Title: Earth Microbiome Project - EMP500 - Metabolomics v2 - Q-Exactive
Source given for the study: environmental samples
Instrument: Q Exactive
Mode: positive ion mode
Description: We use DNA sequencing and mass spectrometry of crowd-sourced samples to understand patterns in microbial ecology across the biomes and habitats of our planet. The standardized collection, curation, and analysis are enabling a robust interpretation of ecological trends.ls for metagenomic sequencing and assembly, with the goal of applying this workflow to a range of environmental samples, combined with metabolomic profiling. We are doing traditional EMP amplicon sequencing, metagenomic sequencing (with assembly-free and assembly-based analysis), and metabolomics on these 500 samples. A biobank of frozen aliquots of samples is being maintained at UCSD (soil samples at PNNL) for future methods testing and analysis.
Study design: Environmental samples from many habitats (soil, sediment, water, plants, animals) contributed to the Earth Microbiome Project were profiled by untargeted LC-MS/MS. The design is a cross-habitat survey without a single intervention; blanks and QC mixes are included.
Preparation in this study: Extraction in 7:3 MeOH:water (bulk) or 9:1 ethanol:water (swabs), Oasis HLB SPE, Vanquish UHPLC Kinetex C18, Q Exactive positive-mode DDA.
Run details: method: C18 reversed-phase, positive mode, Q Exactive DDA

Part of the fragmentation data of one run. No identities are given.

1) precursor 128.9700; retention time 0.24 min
m/z | INTENSITY
68.9824 | 0.033
69.9831 | 0.141
83.0144 | 0.158
84.0445 | 0.033
84.0808 | 0.546
86.9927 | 0.068
87.9934 | 0.322
100.0243 | 0.106
101.0251 | 0.999
102.0219 | 0.053
105.0032 | 0.215
106.0040 | 1.000
107.0007 | 0.048
111.0094 | 0.101
118.0348 | 0.035
119.0362 | 0.362
123.0137 | 0.047
124.0146 | 0.226

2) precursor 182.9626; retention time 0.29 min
m/z | INTENSITY
98.9774 | 0.021
105.0032 | 0.036
116.9881 | 0.108
134.9987 | 0.927
144.9830 | 0.104
153.0093 | 0.529
162.9936 | 1.000
172.9778 | 0.182

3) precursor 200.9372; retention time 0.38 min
m/z | INTENSITY
72.0810 | 0.047
84.0444 | 0.033
84.9597 | 0.510
86.0964 | 0.120
102.9702 | 0.128
105.0032 | 0.037
116.9883 | 0.031
120.9807 | 0.057
134.9988 | 0.222
144.9831 | 0.032
153.0094 | 0.106
162.9583 | 0.026
162.9937 | 0.240
172.9779 | 0.119
173.1285 | 0.025
190.9529 | 0.038
190.9886 | 1.000
196.0129 | 0.035

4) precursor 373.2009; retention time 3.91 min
m/z | INTENSITY
79.0545 | 0.360
81.0700 | 0.498
86.0965 | 0.481
91.0543 | 0.358
93.0699 | 0.287
95.0491 | 0.300
105.0698 | 0.346
107.0491 | 0.429
109.0647 | 0.633
121.0647 | 0.351
131.0856 | 0.290
135.0801 | 0.271
137.0458 | 0.300
147.0805 | 0.261
149.0596 | 0.284
159.0807 | 0.259
355.1885 | 0.290
373.1992 | 1.000

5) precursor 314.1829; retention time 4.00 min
m/z | INTENSITY
70.0654 | 0.209
79.0545 | 0.170
81.0700 | 0.242
86.0964 | 0.178
91.0541 | 0.197
93.0699 | 0.160
105.0698 | 0.261
107.0490 | 0.145
109.0648 | 0.193
119.0855 | 0.157
131.0858 | 0.119
143.0858 | 0.118
147.0804 | 0.233
148.0839 | 0.172
162.0995 | 0.120
184.1205 | 0.128
296.1723 | 0.226
314.1820 | 1.000

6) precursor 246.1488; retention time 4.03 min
m/z | INTENSITY
84.0810 | 0.106
86.0965 | 0.193
97.0648 | 1.000
100.1121 | 0.232
101.1154 | 0.162
105.0699 | 0.412
122.0965 | 0.186
125.0597 | 0.918
148.1121 | 0.128
157.1009 | 0.119
172.1114 | 0.307
174.1273 | 0.197
183.1163 | 0.097
200.1427 | 0.180
202.1586 | 0.398
228.1382 | 0.126
228.1576 | 0.295
246.1473 | 0.618

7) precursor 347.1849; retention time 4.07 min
m/z | INTENSITY
57.0340 | 0.495
79.0544 | 0.557
81.0700 | 0.978
91.0543 | 0.543
93.0699 | 0.635
95.0855 | 0.411
105.0699 | 0.678
107.0490 | 0.757
109.0648 | 1.000
117.0698 | 0.449
119.0855 | 0.498
121.0647 | 0.799
129.0695 | 0.414
131.0853 | 0.489
133.0648 | 0.420
135.0802 | 0.528
147.0804 | 0.639
329.1745 | 0.573

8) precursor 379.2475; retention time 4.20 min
m/z | INTENSITY
67.0546 | 0.674
69.0702 | 0.727
71.0858 | 0.691
79.0544 | 0.596
81.0701 | 1.000
91.0542 | 0.669
93.0699 | 0.827
95.0492 | 0.788
95.0855 | 0.640
99.0805 | 0.542
105.0699 | 0.822
107.0491 | 0.715
109.0647 | 0.553
119.0855 | 0.659
123.0804 | 0.758
131.0854 | 0.617
151.1116 | 0.550
343.2270 | 0.601

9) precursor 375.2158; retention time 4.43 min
m/z | INTENSITY
67.0546 | 0.056
79.0544 | 0.078
81.0701 | 0.107
91.0542 | 0.077
93.0699 | 0.072
95.0854 | 0.059
105.0699 | 0.081
107.0492 | 0.080
107.0855 | 0.052
109.0648 | 0.106
119.0854 | 0.053
121.0649 | 0.071
131.0857 | 0.060
135.0803 | 0.055
147.0804 | 0.057
161.0960 | 0.074
357.2041 | 0.102
375.2140 | 1.000

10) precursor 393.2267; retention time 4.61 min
m/z | INTENSITY
57.0340 | 0.202
67.0546 | 0.194
79.0545 | 0.162
81.0701 | 0.354
91.0543 | 0.202
93.0699 | 1.000
95.0855 | 0.286
105.0700 | 0.170
109.0649 | 0.218
111.0804 | 0.336
121.0648 | 0.171
131.0857 | 0.178
145.1013 | 0.143
147.0805 | 0.173
165.0548 | 0.154
173.0960 | 0.152
191.1068 | 0.145
393.2242 | 0.675

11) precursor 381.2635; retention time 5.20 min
m/z | INTENSITY
67.0546 | 0.177
69.0702 | 0.356
79.0544 | 0.179
81.0700 | 0.296
93.0699 | 0.234
95.0855 | 0.251
97.0647 | 0.161
105.0698 | 0.248
109.1012 | 0.148
117.0699 | 0.179
119.0855 | 0.205
131.0855 | 0.221
133.1010 | 0.178
143.0703 | 0.529
187.1480 | 0.388
345.2424 | 0.293
363.2529 | 0.180
381.2611 | 1.000

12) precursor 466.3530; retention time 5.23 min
m/z | INTENSITY
71.0858 | 0.506
81.0700 | 0.347
88.1122 | 0.234
93.0700 | 0.283
95.0856 | 0.326
99.0805 | 0.228
105.0698 | 0.326
109.1012 | 0.224
114.1278 | 0.996
126.0219 | 0.528
130.1227 | 0.819
135.1167 | 0.247
140.1070 | 0.728
212.2008 | 0.653
244.1910 | 0.217
352.2485 | 1.000
448.3445 | 0.229
466.3495 | 0.959

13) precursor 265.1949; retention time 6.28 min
m/z | INTENSITY
67.0546 | 0.062
81.0700 | 0.094
93.0699 | 0.069
95.0855 | 0.101
107.0856 | 0.049
141.0699 | 0.094
155.0856 | 0.069
167.0854 | 0.086
169.1011 | 0.098
171.1168 | 0.053
181.1012 | 0.234
183.1169 | 0.151
195.1168 | 0.210
197.1323 | 0.086
209.1326 | 0.162
223.1482 | 0.287
237.1640 | 0.051
265.1969 | 1.000

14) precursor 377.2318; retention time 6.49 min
m/z | INTENSITY
67.0545 | 0.139
69.0702 | 0.147
79.0544 | 0.157
81.0700 | 0.202
91.0542 | 0.170
93.0699 | 0.201
95.0856 | 0.151
97.0648 | 0.123
105.0699 | 0.185
107.0492 | 0.165
117.0699 | 0.137
119.0856 | 0.204
133.1011 | 0.122
135.0804 | 0.136
147.1167 | 0.154
161.1326 | 0.198
189.1274 | 0.359
377.2353 | 1.000

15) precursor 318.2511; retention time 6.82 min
m/z | INTENSITY
67.0546 | 0.214
69.0702 | 0.212
71.0495 | 0.141
79.0544 | 0.144
81.0701 | 0.251
91.0543 | 0.204
93.0699 | 0.228
95.0855 | 0.139
105.0699 | 0.243
107.0855 | 0.136
119.0855 | 0.210
121.0648 | 0.166
131.0855 | 0.144
133.1009 | 0.131
135.0805 | 0.121
151.1118 | 0.133
300.2041 | 0.124
318.2507 | 1.000

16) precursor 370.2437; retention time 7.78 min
m/z | INTENSITY
67.0430 | 0.013
81.0701 | 0.018
93.0699 | 0.018
107.0856 | 0.024
112.0281 | 0.020
129.0703 | 0.016
184.0738 | 0.041
370.2437 | 1.000

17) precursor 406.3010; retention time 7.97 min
m/z | INTENSITY
73.9108 | 0.034
188.9449 | 0.044
372.2604 | 0.053
374.2653 | 0.198
406.2999 | 1.000

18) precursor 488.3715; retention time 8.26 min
m/z | INTENSITY
57.9885 | 0.018
70.9251 | 0.020
99.9561 | 0.022
148.0041 | 0.039
171.1271 | 0.020
216.0260 | 0.020
216.1363 | 0.249
218.2731 | 0.021
272.1978 | 0.025
273.2058 | 0.390
274.2121 | 0.037
488.3715 | 1.000

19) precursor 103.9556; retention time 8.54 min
m/z | INTENSITY
58.0656 | 0.182
60.0812 | 0.407
62.9295 | 1.000

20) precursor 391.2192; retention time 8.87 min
m/z | INTENSITY
55.0548 | 0.109
57.0704 | 0.073
66.0525 | 0.044
69.0704 | 0.106
81.0700 | 0.066
83.0858 | 0.104
104.9681 | 0.097
122.9783 | 0.099
149.0241 | 0.071
373.2094 | 0.095
391.2179 | 1.000

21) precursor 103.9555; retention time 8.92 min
m/z | INTENSITY
58.0656 | 0.133
60.0812 | 0.228
62.9295 | 1.000

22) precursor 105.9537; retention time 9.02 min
m/z | INTENSITY
64.9276 | 1.000
80.0577 | 0.048
104.0574 | 0.036

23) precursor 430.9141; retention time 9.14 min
m/z | INTENSITY
90.9767 | 0.532
158.9643 | 0.351
200.2480 | 0.043
226.9520 | 0.246
327.2574 | 0.042
347.9948 | 0.044
399.2864 | 1.000
401.3024 | 0.076

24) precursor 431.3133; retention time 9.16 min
m/z | INTENSITY
90.9768 | 0.180
117.9864 | 0.013
129.8466 | 0.015
131.0240 | 0.014
139.1747 | 0.016
148.8283 | 0.014
158.9644 | 0.126
226.9522 | 0.095
277.2064 | 0.016
399.2877 | 0.361
401.3030 | 0.024
431.3130 | 1.000

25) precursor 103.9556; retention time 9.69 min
m/z | INTENSITY
60.0813 | 0.213
62.9295 | 1.000
73.0025 | 0.058
82.0565 | 0.062

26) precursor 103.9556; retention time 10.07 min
m/z | INTENSITY
60.0813 | 0.168
62.1356 | 0.025
62.9295 | 1.000
67.1416 | 0.028
73.4319 | 0.030

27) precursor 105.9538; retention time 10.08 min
m/z | INTENSITY
55.5375 | 0.054
56.6355 | 0.053
57.6856 | 0.052
58.2100 | 0.062
59.5477 | 0.072
64.9277 | 1.000
75.4249 | 0.071

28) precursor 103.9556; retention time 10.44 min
m/z | INTENSITY
58.0658 | 0.072
60.0812 | 0.260
62.9295 | 1.000

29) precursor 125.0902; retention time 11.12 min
m/z | INTENSITY
53.9521 | 0.050
59.9705 | 0.047
106.0609 | 0.061
125.0906 | 1.000

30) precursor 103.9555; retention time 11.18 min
m/z | INTENSITY
60.0813 | 0.080
62.9295 | 1.000

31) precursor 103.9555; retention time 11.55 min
m/z | INTENSITY
58.0656 | 0.031
60.0812 | 0.095
62.9295 | 1.000

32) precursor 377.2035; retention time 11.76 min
m/z | INTENSITY
57.0704 | 0.063
69.0705 | 0.108
76.0436 | 0.051
81.0699 | 0.103
95.0858 | 0.097
101.9002 | 0.056
104.9679 | 0.165
118.0802 | 0.069
122.9787 | 0.124
179.1415 | 0.065
212.9555 | 0.070
359.1929 | 0.200
377.2029 | 1.000

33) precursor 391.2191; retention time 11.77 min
m/z | INTENSITY
62.9690 | 0.050
69.0702 | 0.107
82.9347 | 0.065
83.0860 | 0.068
97.1012 | 0.068
104.9683 | 0.093
119.9384 | 0.048
122.9783 | 0.081
236.7814 | 0.055
373.2086 | 0.123
391.2180 | 1.000

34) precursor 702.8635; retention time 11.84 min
m/z | INTENSITY
90.9767 | 0.650
158.9641 | 0.593
158.9988 | 0.021
226.9516 | 1.000
274.7621 | 0.025
294.9363 | 0.042
362.9263 | 0.125
382.2671 | 0.024

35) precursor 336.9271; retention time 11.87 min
m/z | INTENSITY
64.9778 | 1.000
90.9767 | 0.023
200.9519 | 0.147

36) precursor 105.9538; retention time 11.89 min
m/z | INTENSITY
60.9869 | 0.036
64.9276 | 1.000
78.9972 | 0.093
97.0076 | 0.731
99.0034 | 0.070

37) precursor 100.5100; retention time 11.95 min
m/z | INTENSITY
57.9353 | 0.300
58.9431 | 0.111
59.0608 | 0.059
59.9307 | 1.000
72.9374 | 0.168
75.9456 | 0.134
89.0020 | 0.249
90.9477 | 0.090
93.9559 | 0.110
98.0073 | 0.137
98.9613 | 0.021

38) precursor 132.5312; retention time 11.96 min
m/z | INTENSITY
62.9295 | 0.692
63.9278 | 0.099
72.9374 | 0.491
73.0287 | 0.120
88.0043 | 0.138
89.0020 | 1.000
90.9033 | 0.748
90.9477 | 0.320
97.0083 | 0.121
98.0072 | 0.543
99.0033 | 0.323
100.0242 | 0.100
108.9139 | 0.079
108.9582 | 0.081
113.9637 | 0.324
117.9594 | 0.187
121.9661 | 0.523
122.0192 | 0.637

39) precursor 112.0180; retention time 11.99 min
m/z | INTENSITY
70.9421 | 1.000
71.9405 | 0.065
88.0043 | 0.058
88.9524 | 0.560
89.0020 | 0.576
97.0095 | 0.033
98.0073 | 0.288
106.9629 | 0.138

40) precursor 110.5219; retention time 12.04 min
m/z | INTENSITY
72.9374 | 0.076
77.9989 | 0.153
87.0041 | 1.000
88.0042 | 0.117
90.9477 | 0.052
96.0093 | 0.061
97.0095 | 0.046
108.9582 | 0.022

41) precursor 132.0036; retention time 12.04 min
m/z | INTENSITY
62.9294 | 0.432
72.9374 | 1.000
73.0286 | 0.051
88.0043 | 0.319
89.0020 | 0.119
90.9033 | 0.430
90.9477 | 0.572
97.0090 | 0.198
98.0072 | 0.086
99.0033 | 0.449
103.9556 | 0.037
104.0085 | 0.041
108.9138 | 0.052
108.9582 | 0.140
113.9637 | 0.625
115.9640 | 0.068
121.9661 | 0.380
122.0192 | 0.883

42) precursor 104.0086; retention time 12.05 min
m/z | INTENSITY
58.0656 | 0.042
60.9869 | 0.054
62.9295 | 0.396
78.9972 | 0.162
97.0076 | 1.000
99.0033 | 0.066

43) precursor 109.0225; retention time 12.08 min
m/z | INTENSITY
51.9405 | 0.022
67.9352 | 1.000
68.9354 | 0.024
68.9430 | 0.051
72.9374 | 0.081
77.0012 | 0.035
77.9989 | 0.040
85.9455 | 0.039
86.0064 | 0.299
87.0041 | 0.403
90.9477 | 0.047
95.0116 | 0.027
96.0093 | 0.042
103.9560 | 0.028

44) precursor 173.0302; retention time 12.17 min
m/z | INTENSITY
82.0059 | 0.021
90.9031 | 0.076
97.0075 | 0.027
99.0034 | 0.115
104.0083 | 0.022
122.0193 | 0.594
131.0858 | 0.036
131.9297 | 0.049
131.9743 | 0.059
132.0035 | 0.151
149.9403 | 0.159
149.9849 | 0.029
150.0142 | 1.000
150.9441 | 0.026
167.9510 | 0.023

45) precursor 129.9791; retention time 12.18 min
m/z | INTENSITY
70.9422 | 0.047
71.9296 | 0.038
77.9989 | 0.110
78.9972 | 0.022
84.0809 | 0.039
86.0065 | 0.041
87.0041 | 1.000
88.9525 | 0.112
89.9399 | 0.023
96.0093 | 0.120
97.0076 | 0.217
106.9631 | 0.025
107.9504 | 0.031
111.9684 | 0.049
113.9637 | 0.277
120.0234 | 0.052
125.9610 | 0.048
129.9785 | 0.029

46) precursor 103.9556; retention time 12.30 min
m/z | INTENSITY
58.0656 | 0.105
60.9869 | 0.052
62.9295 | 0.125
78.9972 | 0.149
97.0076 | 1.000
99.0033 | 0.065

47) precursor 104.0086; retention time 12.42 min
m/z | INTENSITY
58.0656 | 0.150
60.9869 | 0.064
62.9294 | 0.077
78.9972 | 0.178
97.0076 | 1.000
99.0032 | 0.067
